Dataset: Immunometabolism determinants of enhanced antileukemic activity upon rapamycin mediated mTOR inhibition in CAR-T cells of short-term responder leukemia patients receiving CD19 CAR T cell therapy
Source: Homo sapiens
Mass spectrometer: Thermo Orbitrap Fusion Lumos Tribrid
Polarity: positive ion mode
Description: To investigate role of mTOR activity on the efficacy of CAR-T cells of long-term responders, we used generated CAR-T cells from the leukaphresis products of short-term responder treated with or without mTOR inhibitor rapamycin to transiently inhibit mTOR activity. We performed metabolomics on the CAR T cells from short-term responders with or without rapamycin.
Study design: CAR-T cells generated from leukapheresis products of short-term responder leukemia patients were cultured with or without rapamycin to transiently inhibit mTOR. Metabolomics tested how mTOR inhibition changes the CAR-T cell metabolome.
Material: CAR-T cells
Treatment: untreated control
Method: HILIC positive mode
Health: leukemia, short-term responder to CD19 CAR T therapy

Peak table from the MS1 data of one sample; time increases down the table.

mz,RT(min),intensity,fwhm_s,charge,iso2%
128.107,0.07,1.7e5,57,-,-
165.091,0.07,1.3e5,9,-,-
333.167,0.07,1.3e5,4,-,-
179.107,0.07,1.3e5,13,-,-
290.215,0.07,1.3e5,7,-,-
194.118,0.07,1.2e5,55,-,-
295.210,0.07,1.1e5,6,-,-
227.128,0.07,1.1e5,13,-,-
311.186,0.08,5.3e5,6,1,-
255.123,0.08,1.2e5,5,-,-
362.217,0.08,1.2e5,8,-,-
85.076,0.08,1.1e5,4,-,-
103.131,0.09,6.3e5,2,-,-
167.107,0.09,1.4e5,6,-,-
709.514,0.09,1.1e5,9,-,-
237.112,0.09,1.1e5,9,-,-
266.173,0.09,1.1e5,7,-,-
254.175,0.09,1.1e5,12,-,-
300.989,0.10,3.3e5,10,-,-
396.979,0.10,2.6e5,13,-,-
355.952,0.10,1.8e5,11,-,-
240.967,0.10,1.6e5,6,-,-
181.033,0.10,1.3e5,11,-,-
210.112,0.10,1.2e5,9,-,-
81.045,0.11,6.5e5,6,-,-
139.988,0.11,3.4e5,17,-,-
311.968,0.11,3.2e5,8,-,-
141.983,0.11,1.5e5,16,-,-
258.978,0.11,1.2e5,9,-,-
281.994,0.12,6.3e5,11,-,-
130.086,0.12,1.8e5,55,-,-
186.993,0.12,1.7e5,14,-,-
318.191,0.12,1.6e5,18,-,-
426.953,0.12,1.6e5,5,-,-
199.039,0.12,1.5e5,14,-,-
334.186,0.12,1.4e5,16,-,-
202.994,0.12,1.3e5,10,-,-
195.138,0.12,1.2e5,56,-,-
97.076,0.13,3.5e5,6,-,-
148.060,0.13,2.8e5,13,-,-
